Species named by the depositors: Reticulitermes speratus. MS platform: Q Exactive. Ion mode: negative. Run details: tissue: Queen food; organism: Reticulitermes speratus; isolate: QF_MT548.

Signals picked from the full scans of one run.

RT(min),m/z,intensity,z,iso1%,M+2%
3.18,297.9024,1.5e4,-,-,-
3.21,369.2303,2.5e4,-,-,-
3.21,261.8522,2.2e4,-,-,-
3.21,582.7497,1.6e4,-,-,-
3.21,286.9103,9.0e3,-,-,-
3.21,233.1491,8.5e3,-,-,-
3.28,253.9197,1.8e4,-,-,-
3.41,294.9481,1.7e4,-,-,-
3.41,260.9033,9.7e3,-,-,-
3.41,492.8090,9.5e3,-,-,-
3.43,529.3050,1.3e4,-,-,-
3.43,372.9031,1.0e4,-,-,-
3.46,309.1724,6.1e4,1,17,-
3.50,392.3043,2.1e4,-,-,-
3.50,342.1195,9.1e3,-,-,-
3.50,504.7842,8.9e3,-,-,-
3.50,411.8413,8.5e3,-,-,-
3.53,656.7187,3.8e4,-,-,-
3.53,239.1297,2.5e4,-,-,-
3.53,438.1007,2.3e4,-,-,-
3.53,236.1061,1.6e4,-,-,-
3.53,428.8297,9.4e3,-,-,-
3.53,553.7466,9.0e3,-,-,-
3.57,529.8057,4.6e4,-,-,-
3.57,466.8363,9.6e3,-,-,-
3.57,378.9832,8.9e3,-,-,-
3.64,348.2773,1.7e4,-,-,-
3.67,455.8235,9.4e3,-,-,-
3.67,239.0604,8.9e3,-,-,-
3.67,450.8687,8.1e3,-,-,-
3.70,258.9531,1.4e4,-,-,-
3.70,531.3208,1.4e4,-,-,-
3.70,374.8979,9.8e3,-,-,-
3.76,308.9072,1.1e4,-,-,-
3.76,506.7844,1.0e4,-,-,-
3.76,453.8609,9.9e3,-,-,-
3.79,237.9085,1.1e4,-,-,-
3.86,504.7645,9.9e3,-,-,-
3.89,346.8539,8.3e3,-,-,-
3.92,366.9074,9.3e4,-,-,-
